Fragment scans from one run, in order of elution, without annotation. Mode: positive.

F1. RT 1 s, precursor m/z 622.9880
269.935: 6.3
289.942: 7.7
290.927: 4.8
291.938: 4.7
329.958: 4.9
331.952: 11.5
351.959: 7.8
373.961: 5.1
393.970: 19.8
395.968: 5.2
413.977: 11.5
415.974: 13.7
455.986: 19.3
457.982: 6.6
475.994: 17.4
477.990: 42.0
478.988: 5.8
540.005: 100.0
541.008: 13.0
558.017: 36.0

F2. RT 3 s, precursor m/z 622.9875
269.934: 5.2
287.946: 4.9
289.942: 6.2
290.928: 4.8
291.939: 4.2
331.954: 12.4
351.959: 9.1
353.955: 5.4
373.961: 4.7
393.970: 22.8
413.975: 12.4
415.971: 13.3
455.986: 17.9
457.983: 6.5
475.993: 20.5
477.989: 34.1
540.006: 100.0
541.009: 12.7
558.017: 33.8
559.019: 4.5

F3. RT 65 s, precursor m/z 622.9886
269.936: 4.7
287.947: 5.0
289.942: 4.7
331.953: 8.3
351.959: 6.8
393.970: 19.4
395.968: 5.6
413.975: 15.6
415.974: 12.9
455.986: 19.0
457.983: 6.8
475.994: 19.7
477.988: 44.3
478.988: 4.2
540.006: 100.0
541.010: 10.0
558.016: 28.5

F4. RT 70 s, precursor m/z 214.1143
98.061: 15.4
99.064: 13.9
113.034: 22.6
127.087: 66.3
130.923: 6.9
132.943: 8.2
134.931: 6.1
148.939: 5.6
148.988: 5.9
155.080: 100.0
155.111: 8.1
158.094: 5.6
159.919: 5.3
165.902: 6.6
166.946: 11.0
167.949: 6.4
184.955: 38.0
202.972: 17.1
204.947: 15.0

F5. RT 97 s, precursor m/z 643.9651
339.729: 31.1
340.992: 31.1
385.998: 32.3
550.710: 28.3
556.797: 32.3
557.736: 50.6
557.885: 27.1
602.019: 100.0
603.045: 31.9

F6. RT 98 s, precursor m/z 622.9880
287.948: 4.2
289.942: 5.6
290.928: 4.5
291.940: 4.5
331.952: 10.4
351.959: 7.3
352.946: 4.3
353.955: 4.9
393.970: 20.2
413.976: 13.7
415.971: 12.0
455.986: 19.3
457.985: 7.4
475.993: 19.8
477.990: 38.4
540.005: 100.0
541.008: 15.3
558.016: 33.1
559.018: 4.2

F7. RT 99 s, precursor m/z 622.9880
269.937: 5.5
287.947: 5.3
289.943: 5.8
290.929: 5.1
329.957: 5.6
331.955: 10.4
333.950: 4.3
351.959: 9.8
391.976: 4.5
393.970: 24.1
413.975: 14.4
415.971: 13.6
455.988: 21.2
457.983: 4.5
475.994: 18.2
477.989: 41.6
478.990: 4.7
540.006: 100.0
541.008: 13.7
558.017: 33.0

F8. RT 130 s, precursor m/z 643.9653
266.134: 37.6
315.088: 45.3
363.752: 43.7
380.808: 36.5
418.710: 100.0
435.970: 42.0
462.696: 61.9
492.730: 40.9
525.719: 37.0
537.666: 46.4

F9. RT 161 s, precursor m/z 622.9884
269.934: 4.7
287.949: 4.9
289.943: 5.8
331.953: 11.3
351.960: 7.7
353.955: 4.2
393.971: 23.5
411.977: 4.2
413.977: 13.3
415.972: 14.3
455.986: 18.0
457.985: 4.6
475.992: 22.3
476.994: 4.2
477.988: 38.7
478.993: 5.2
540.005: 100.0
541.011: 9.9
558.017: 30.3
559.020: 5.1

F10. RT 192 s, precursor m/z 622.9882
289.941: 5.8
290.927: 5.4
311.949: 4.0
331.953: 8.2
333.947: 4.9
351.959: 7.1
353.956: 4.3
393.969: 20.3
413.976: 13.2
415.972: 11.3
455.986: 17.2
457.981: 6.7
475.992: 21.7
477.988: 33.9
540.006: 100.0
541.008: 11.3
558.017: 32.4

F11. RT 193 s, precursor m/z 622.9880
269.937: 4.6
287.948: 4.4
289.942: 6.5
291.939: 6.8
331.954: 10.6
351.958: 9.4
353.954: 5.0
373.965: 4.8
393.969: 23.4
395.966: 5.3
413.976: 17.3
415.972: 14.9
455.986: 22.1
457.984: 5.9
475.993: 24.0
477.989: 42.2
478.987: 5.7
540.006: 100.0
541.007: 12.5
558.017: 33.4
559.025: 5.0

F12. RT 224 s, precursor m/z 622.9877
289.944: 4.9
291.940: 4.5
331.953: 7.6
351.958: 9.4
393.971: 21.1
413.978: 12.2
415.972: 13.8
455.986: 18.8
457.983: 6.2
475.994: 22.2
477.989: 38.3
478.991: 5.2
540.006: 100.0
541.009: 14.4
558.016: 32.2

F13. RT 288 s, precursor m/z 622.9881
269.937: 4.7
289.940: 5.1
290.928: 5.7
329.960: 4.7
331.953: 15.7
333.948: 4.4
349.963: 4.6
351.959: 11.3
353.955: 4.3
373.963: 4.2
393.970: 28.5
395.968: 5.0
413.975: 12.7
415.973: 17.3
455.988: 23.0
457.982: 6.7
475.995: 22.5
477.989: 41.4
478.990: 5.4
540.005: 100.0
541.008: 12.6
558.017: 36.0

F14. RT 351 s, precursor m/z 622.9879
289.942: 6.0
331.952: 11.4
351.957: 9.5
373.966: 5.6
393.970: 24.0
395.966: 5.2
413.975: 16.1
415.971: 14.6
455.988: 19.5
457.984: 4.8
475.995: 18.9
477.990: 40.6
478.992: 5.0
540.005: 100.0
541.008: 11.6
558.015: 37.4

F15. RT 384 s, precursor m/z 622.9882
269.935: 4.6
287.947: 4.6
289.942: 6.3
290.928: 4.1
311.952: 5.3
331.952: 9.8
351.960: 8.9
353.954: 4.5
393.970: 26.2
395.967: 5.0
411.981: 4.1
413.976: 13.5
415.970: 13.3
455.987: 17.1
457.983: 5.7
475.993: 20.7
477.988: 39.3
478.990: 4.2
540.006: 100.0
541.009: 8.8
558.017: 26.9

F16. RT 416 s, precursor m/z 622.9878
269.939: 5.3
287.947: 4.6
289.944: 5.5
291.937: 4.6
292.923: 4.4
331.955: 10.6
333.948: 5.2
351.959: 7.8
353.956: 5.0
373.960: 4.9
393.971: 23.9
395.966: 5.4
411.981: 4.5
413.978: 11.3
415.973: 12.4
455.987: 16.8
457.981: 7.0
475.992: 20.2
477.990: 39.9
478.985: 5.5
540.006: 100.0
541.006: 11.4
558.016: 29.9
559.019: 5.9

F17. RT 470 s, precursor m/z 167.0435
104.050: 9.7
108.078: 7.1
110.038: 7.2
113.989: 10.1
115.006: 12.1
122.954: 8.1
131.014: 8.1
133.012: 34.0
134.011: 9.5
139.079: 7.6
143.071: 7.5
149.043: 7.5
151.025: 100.0
152.020: 7.4

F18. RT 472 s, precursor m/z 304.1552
98.061: 19.9
118.079: 3.3
120.084: 10.0
153.071: 3.3
170.064: 4.3
170.096: 4.2
171.083: 3.6
172.110: 5.8
175.083: 8.5
191.072: 3.4
195.120: 3.5
200.106: 11.9
201.132: 5.2
206.054: 3.5
213.941: 3.4
216.158: 3.9
217.133: 47.8
218.134: 18.3
219.135: 4.7
224.019: 3.5
244.149: 3.3
245.128: 100.0
246.131: 12.0
251.941: 3.6
258.974: 3.3
259.014: 3.4
287.149: 6.5
302.189: 6.5

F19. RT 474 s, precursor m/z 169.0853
96.080: 17.0
104.960: 14.1
114.998: 11.9
133.014: 19.3
133.949: 22.0
134.010: 12.7
135.008: 25.0
141.100: 13.2
145.924: 10.8
146.077: 16.7
149.043: 12.8
151.023: 100.0
152.022: 24.6
153.007: 22.6
167.059: 37.2

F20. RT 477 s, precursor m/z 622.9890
269.935: 3.8
287.947: 3.6
289.942: 7.9
291.938: 4.8
309.947: 5.2
311.944: 4.1
331.952: 13.5
333.946: 4.6
351.959: 7.2
352.944: 4.8
353.957: 5.2
373.964: 6.6
391.976: 3.9
393.970: 24.9
413.977: 16.0
415.972: 15.4
455.987: 22.1
457.984: 8.0
475.993: 20.5
477.989: 36.8
478.988: 3.9
540.005: 100.0
541.008: 11.6
558.017: 30.5

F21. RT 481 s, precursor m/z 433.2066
95.086: 6.1
102.052: 5.8
129.103: 5.6
136.107: 6.8
137.092: 7.7
147.083: 9.0
164.105: 11.4
166.124: 9.1
169.133: 5.7
182.130: 8.4
222.148: 30.1
222.228: 5.7
223.149: 5.8
224.105: 6.9
249.157: 47.4
250.145: 7.5
254.098: 5.6
260.094: 6.4
261.092: 7.2
264.039: 5.7
267.170: 7.5
268.153: 14.3
294.216: 5.7
344.822: 6.0
387.194: 100.0
388.180: 84.4
389.183: 12.3
390.180: 7.4

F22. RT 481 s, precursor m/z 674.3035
136.076: 10.1
148.083: 7.3
170.097: 6.5
171.072: 7.0
222.900: 6.6
228.172: 10.4
233.127: 15.8
244.126: 100.0
245.130: 11.6
268.162: 7.3
299.066: 6.8
314.134: 6.5
371.086: 7.0
375.124: 9.8
421.060: 7.0
440.252: 7.6
458.265: 7.4
465.207: 9.4
495.500: 7.5
504.237: 14.8
520.431: 9.3
521.133: 8.5
535.208: 7.2
551.186: 9.9
632.260: 7.0
634.786: 9.2
637.195: 7.9
640.319: 7.4

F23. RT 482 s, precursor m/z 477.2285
112.071: 4.5
120.076: 5.8
121.061: 4.4
129.099: 8.7
138.056: 4.2
144.077: 4.1
156.069: 4.4
165.054: 4.6
174.092: 4.5
181.120: 4.5
193.120: 4.2
198.133: 4.2
219.103: 6.0
245.141: 4.1
248.160: 4.7
287.087: 4.2
294.166: 31.1
295.172: 6.0
306.125: 4.7
313.233: 4.9
368.151: 4.4
386.197: 10.1
400.168: 4.4
418.195: 9.3
430.183: 10.4
432.205: 100.0
433.210: 15.8
434.212: 7.0

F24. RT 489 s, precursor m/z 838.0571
140.066: 8.2
201.126: 5.5
216.063: 89.8
217.100: 6.2
282.917: 5.8
356.196: 5.9
360.909: 9.6
373.169: 6.7
415.122: 5.6
435.212: 6.1
454.104: 6.7
473.060: 8.9
496.669: 5.9
498.839: 6.4
498.985: 9.7
538.851: 8.1
542.867: 6.2
555.571: 9.9
559.930: 5.5
560.844: 5.5
618.516: 7.0
642.685: 5.5
644.008: 100.0
645.025: 22.4
646.008: 10.3
650.110: 6.9
706.902: 5.5
745.340: 6.8

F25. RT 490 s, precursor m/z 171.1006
114.045: 6.8
115.053: 4.5
148.974: 7.9
156.996: 5.2
158.087: 9.4
169.076: 100.0

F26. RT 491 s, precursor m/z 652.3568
147.077: 13.9
169.135: 4.3
185.163: 12.7
197.130: 9.4
211.146: 4.2
212.150: 3.7
213.124: 2.8
213.163: 3.8
227.100: 5.8
244.129: 100.0
245.134: 18.2
246.132: 2.8
282.215: 2.7
291.039: 3.1
310.215: 9.3
321.063: 3.5
331.162: 2.6
353.121: 2.6
381.282: 3.1
393.238: 2.9
407.266: 4.1
409.282: 3.7
440.249: 12.3
441.251: 8.8
498.976: 2.6
506.354: 2.5
573.309: 2.5
622.029: 8.1

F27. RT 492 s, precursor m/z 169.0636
115.053: 100.0
116.056: 50.6
116.995: 33.0
132.046: 18.9
133.016: 33.0
133.076: 28.5
134.006: 16.4
142.059: 19.1
146.958: 19.1
147.004: 19.6
167.061: 30.3

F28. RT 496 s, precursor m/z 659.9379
169.100: 14.0
171.119: 6.2
173.055: 7.2
197.129: 6.6
213.119: 6.0
213.162: 5.8
217.133: 17.5
242.831: 5.9
245.113: 100.0
246.121: 9.8
248.119: 5.5
268.165: 6.4
278.142: 6.3
287.115: 6.6
294.079: 6.6
332.038: 7.3
361.653: 5.8
368.975: 5.5
383.226: 8.0
387.237: 9.8
392.171: 6.0
420.201: 6.1
434.874: 6.4
449.928: 5.5
489.230: 9.9
502.418: 6.2
519.164: 7.3
623.656: 5.5

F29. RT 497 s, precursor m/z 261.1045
99.056: 4.4
107.049: 100.0
108.055: 6.2
113.034: 4.0
113.071: 22.9
115.043: 4.1
119.052: 10.0
125.071: 3.3
126.074: 3.9
136.076: 54.9
141.102: 6.3
142.088: 3.3
147.042: 11.4
147.063: 3.1
153.064: 8.2
154.073: 41.4
155.079: 31.3
156.082: 4.0
157.077: 3.1
158.060: 3.9
169.131: 4.2
188.114: 4.4
197.126: 33.9
217.094: 3.3
233.123: 10.7
234.102: 3.3
234.131: 4.9
245.069: 3.2

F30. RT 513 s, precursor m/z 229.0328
114.061: 3.6
114.095: 2.5
116.910: 2.2
124.106: 3.0
125.070: 28.2
126.073: 3.4
153.100: 7.7
163.902: 2.5
166.949: 2.1
177.910: 2.2
181.096: 100.0
182.099: 14.5
202.967: 2.1
204.942: 2.4
213.012: 2.4

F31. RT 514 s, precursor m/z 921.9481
117.985: 27.2
136.083: 21.6
208.106: 20.7
251.084: 27.2
283.103: 100.0
283.147: 21.0
339.142: 21.0
459.900: 31.0
508.015: 21.6
509.108: 30.5
515.817: 28.0
520.950: 22.4
522.750: 27.5
541.361: 24.5
565.837: 23.7
568.999: 27.2
592.785: 22.6
593.101: 22.9
610.039: 22.4
622.028: 33.2
633.185: 22.1
645.920: 21.3
648.826: 24.0
651.382: 28.0
658.946: 28.3
681.855: 21.8
789.913: 21.3
792.002: 36.7

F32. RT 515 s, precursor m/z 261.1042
103.055: 6.8
114.055: 26.9
120.080: 100.0
121.083: 10.8
126.041: 2.7
141.063: 2.1
169.060: 5.8
170.068: 38.4
170.098: 7.8
171.073: 9.0
188.111: 2.3
233.129: 8.0

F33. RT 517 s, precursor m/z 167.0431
115.007: 10.8
120.084: 12.7
123.021: 16.1
132.000: 20.1
133.014: 54.5
133.073: 12.5
134.017: 13.9
149.039: 10.7
149.960: 11.4
151.025: 100.0
152.024: 19.8
153.016: 20.6
156.998: 12.4

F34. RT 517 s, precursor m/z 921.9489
185.064: 22.2
189.069: 22.0
199.073: 21.8
281.079: 18.2
299.141: 22.0
305.248: 21.5
314.170: 18.2
334.886: 22.0
348.095: 18.6
354.170: 24.7
383.185: 20.9
393.167: 24.4
437.693: 22.2
440.072: 18.6
469.171: 18.4
509.779: 20.0
513.658: 19.3
523.984: 20.4
551.037: 19.1
577.746: 32.7
578.121: 18.6
599.181: 22.0
644.012: 100.0
646.014: 24.7
650.921: 21.1
706.009: 18.4
789.982: 18.8
815.272: 17.9

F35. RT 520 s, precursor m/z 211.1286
99.092: 3.6
100.095: 3.2
106.063: 3.2
109.080: 3.3
110.060: 5.6
112.026: 4.7
114.034: 3.6
114.092: 28.1
123.114: 5.2
126.075: 13.5
137.069: 8.4
138.075: 4.0
138.128: 45.2
141.016: 2.8
151.035: 3.0
153.063: 17.6
154.073: 100.0
155.080: 7.9
155.153: 9.7
156.158: 3.1
166.121: 13.8
167.084: 2.7
167.130: 4.4
172.088: 2.9
183.149: 29.7
184.092: 3.1
184.155: 4.6
194.118: 10.4

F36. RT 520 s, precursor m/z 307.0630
96.068: 17.1
108.046: 13.6
111.031: 7.5
120.045: 28.2
122.069: 12.7
123.078: 47.5
124.088: 70.9
128.082: 8.7
135.035: 8.6
136.040: 39.6
136.059: 14.1
137.017: 8.5
137.068: 13.9
152.056: 17.5
176.016: 9.1
184.007: 29.0
186.037: 27.5
186.103: 10.1
204.044: 100.0
204.102: 8.8
205.037: 10.6
213.113: 22.8
241.106: 53.8
242.117: 13.6
258.867: 7.6
258.975: 8.3
262.140: 8.7
289.078: 14.0

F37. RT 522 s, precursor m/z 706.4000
187.091: 25.0
193.055: 31.6
217.923: 30.2
235.038: 36.1
251.011: 26.7
265.948: 30.6
271.153: 28.8
280.911: 42.7
308.841: 25.0
335.786: 25.3
374.925: 25.0
383.007: 25.0
383.776: 25.7
385.194: 26.0
386.208: 31.3
394.904: 28.8
405.099: 31.6
430.112: 25.3
439.036: 28.5
472.943: 28.5
537.171: 26.0
542.130: 28.8
551.191: 26.4
601.056: 27.8
622.022: 37.9
644.008: 100.0
659.163: 25.7
668.906: 35.1

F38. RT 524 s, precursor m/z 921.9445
190.053: 48.4
233.131: 65.5
251.132: 59.3
265.141: 100.0
286.156: 42.8
328.177: 45.3
347.118: 41.8
385.414: 55.7
406.922: 58.2
456.260: 41.8
514.025: 50.0
518.331: 45.3
518.922: 50.0
547.621: 44.8
551.134: 42.8
569.210: 51.6
587.864: 47.9
602.020: 59.8
622.026: 41.8
635.608: 51.6
644.010: 51.6
651.359: 41.8
652.675: 42.8
655.127: 44.3
685.523: 45.3
698.709: 45.3
711.927: 45.9
882.277: 43.3

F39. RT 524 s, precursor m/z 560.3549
98.100: 56.7
116.069: 56.7
142.940: 64.5
153.007: 57.4
157.059: 61.7
169.127: 58.9
187.118: 63.8
190.960: 63.1
197.082: 69.5
199.131: 62.4
203.101: 71.6
219.075: 68.8
251.138: 58.9
263.015: 73.1
275.143: 56.0
292.129: 64.5
327.652: 63.8
329.155: 74.4
333.181: 97.1
338.883: 57.4
340.186: 58.9
350.114: 100.0
350.926: 62.4
359.080: 62.4
431.661: 60.3
464.184: 63.1
480.143: 64.5
543.206: 59.5

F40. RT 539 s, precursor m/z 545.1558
146.062: 2.7
168.980: 2.9
186.043: 3.6
211.154: 2.7
216.113: 2.9
216.927: 2.7
225.912: 2.5
226.019: 3.4
230.112: 3.2
246.144: 2.8
270.960: 2.7
273.142: 2.7
281.111: 3.6
283.075: 5.3
299.005: 3.8
301.073: 100.0
302.076: 12.9
303.071: 5.5
303.143: 2.9
304.091: 3.0
314.927: 2.5
319.093: 11.2
335.017: 2.7
364.170: 3.5
366.984: 2.7
451.741: 2.8
478.200: 2.5
542.329: 2.8

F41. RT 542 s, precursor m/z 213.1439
98.099: 8.2
100.076: 25.1
105.028: 5.2
108.081: 4.7
113.031: 8.1
113.084: 4.8
114.043: 9.5
114.090: 20.8
125.118: 4.4
130.062: 7.5
140.142: 100.0
141.151: 15.0
151.118: 6.9
156.886: 5.7
157.098: 5.0
160.113: 4.4
168.137: 26.3
169.140: 10.6
174.967: 6.0
175.999: 4.9
185.168: 17.2
187.128: 5.4
194.940: 5.4
195.944: 4.2
196.030: 4.7
201.927: 5.7

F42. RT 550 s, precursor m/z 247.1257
103.056: 5.8
113.034: 16.1
114.975: 7.1
117.039: 7.1
120.082: 100.0
129.068: 17.1
131.044: 5.6
141.100: 5.2
154.120: 5.2
156.977: 7.1
161.906: 6.5
165.044: 5.4
166.948: 8.8
174.125: 47.7
175.058: 5.2
175.129: 10.8
188.085: 7.5
202.122: 11.1
204.943: 6.1
211.065: 5.8
219.143: 6.0
223.901: 6.8
228.884: 5.9
245.124: 6.7

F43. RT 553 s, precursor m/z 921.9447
162.051: 65.8
176.062: 60.1
181.084: 45.0
223.061: 58.9
257.137: 58.2
338.880: 44.3
399.242: 58.2
413.264: 67.1
420.802: 62.7
424.122: 47.5
453.855: 68.3
467.855: 48.1
524.012: 54.4
525.119: 74.7
539.236: 47.5
548.224: 59.5
622.037: 100.0
623.016: 48.1
672.874: 50.0
682.904: 49.4
701.830: 55.1
705.375: 45.0
705.667: 55.7
743.939: 46.8
772.455: 52.5
788.093: 53.2
862.893: 45.6
889.224: 48.1

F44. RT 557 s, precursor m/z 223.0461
99.085: 32.0
130.062: 32.8
132.081: 26.9
151.107: 28.9
152.109: 37.5
165.018: 100.0
169.083: 31.2
169.947: 28.1
176.074: 53.4
177.126: 27.7
184.959: 33.6
189.961: 34.4
190.932: 51.0
207.073: 41.5
207.092: 43.5
209.004: 35.6
223.044: 36.0

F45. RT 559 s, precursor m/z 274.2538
102.088: 4.0
103.096: 3.1
106.087: 38.7
107.088: 2.7
132.064: 2.7
142.060: 2.7
148.108: 2.9
150.132: 3.0
190.958: 3.2
212.237: 7.8
230.246: 18.3
231.249: 6.7
250.204: 2.6
256.263: 100.0
257.266: 23.5

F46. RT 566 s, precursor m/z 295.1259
103.039: 4.4
103.056: 16.8
106.063: 5.5
107.050: 5.1
111.083: 5.1
113.035: 13.2
118.065: 4.3
120.080: 100.0
121.083: 17.7
121.101: 4.5
130.047: 5.7
130.068: 9.3
131.073: 4.6
148.075: 9.9
154.062: 4.3
159.168: 4.3
165.019: 3.9
175.145: 3.9
175.908: 4.2
185.009: 4.4
197.141: 4.1
205.099: 6.6
220.122: 4.5
221.176: 4.6
222.128: 33.1
223.129: 5.6
235.084: 4.3
267.149: 10.3

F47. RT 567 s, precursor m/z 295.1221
103.053: 10.9
113.036: 17.9
115.010: 4.7
119.077: 4.9
120.082: 100.0
120.109: 7.3
121.086: 16.7
124.086: 4.4
125.073: 5.5
130.066: 6.9
131.070: 8.2
141.069: 5.6
161.092: 4.4
179.083: 5.0
185.116: 4.6
190.018: 5.9
194.077: 4.6
201.936: 4.4
205.099: 9.3
206.982: 7.6
208.165: 5.6
222.125: 32.2
223.138: 8.0
243.091: 5.4
249.163: 5.7
275.172: 4.5
281.157: 4.3
293.111: 5.6

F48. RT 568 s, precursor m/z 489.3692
96.993: 7.4
123.082: 5.8
128.985: 6.2
154.963: 6.3
190.056: 7.9
199.204: 5.0
205.003: 5.3
239.156: 5.1
243.116: 5.0
247.178: 6.0
252.128: 6.7
266.986: 5.8
274.965: 6.1
280.066: 4.7
310.105: 8.0
333.162: 6.0
337.132: 5.2
347.820: 5.1
352.864: 5.0
426.347: 5.7
427.349: 5.0
428.989: 6.5
444.346: 100.0
445.353: 32.9
446.342: 18.5
448.938: 5.3
474.216: 5.2
487.215: 6.3

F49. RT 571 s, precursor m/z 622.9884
125.992: 4.5
329.957: 5.2
331.953: 12.4
333.948: 5.5
351.960: 9.0
352.942: 4.3
353.953: 4.6
393.969: 19.4
413.973: 11.9
415.970: 8.8
455.988: 17.7
457.979: 7.3
475.993: 19.9
477.989: 34.5
478.983: 5.7
540.005: 100.0
541.007: 11.4
558.016: 31.9

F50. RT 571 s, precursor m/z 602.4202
131.985: 6.3
163.153: 9.9
165.137: 6.9
172.164: 8.1
175.030: 7.0
191.120: 6.7
223.154: 13.6
244.022: 8.6
251.149: 100.0
252.152: 26.1
253.155: 7.0
265.068: 6.6
279.775: 6.8
281.036: 10.0
323.976: 6.9
352.031: 9.0
393.011: 9.3
440.719: 7.8
444.949: 9.5
457.008: 8.8
460.877: 7.5
461.380: 11.7
500.333: 6.4
575.498: 7.0
584.463: 7.0
585.437: 19.7
586.434: 12.2
587.364: 8.6

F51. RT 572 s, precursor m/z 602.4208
97.065: 9.2
110.069: 9.2
119.084: 8.0
129.116: 8.3
141.140: 12.5
149.132: 15.9
163.030: 10.8
166.060: 9.4
172.030: 8.3
198.125: 9.3
223.159: 12.2
225.116: 10.8
226.214: 7.9
251.149: 100.0
252.153: 10.8
299.283: 10.2
308.021: 7.6
338.915: 8.8
375.269: 8.4
400.924: 7.6
446.472: 7.4
461.425: 9.7
462.375: 16.1
517.383: 7.6
584.467: 12.8
585.435: 26.1
586.442: 8.3
599.276: 7.7

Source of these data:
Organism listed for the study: Colostethus panamansis
Instrument: maXis
Study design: Bacterial isolates cultured from the skin of Panamanian rocket frogs were extracted and profiled by LC-MS/MS to map metabolites onto a 3D frog model. Isolates come from dorsal and ventral body regions of four frogs. Controls include an R2A medium blank and pure compounds.
Setting: dorsal skin
Extract: ethyl acetate
Medium: R2A broth
Project: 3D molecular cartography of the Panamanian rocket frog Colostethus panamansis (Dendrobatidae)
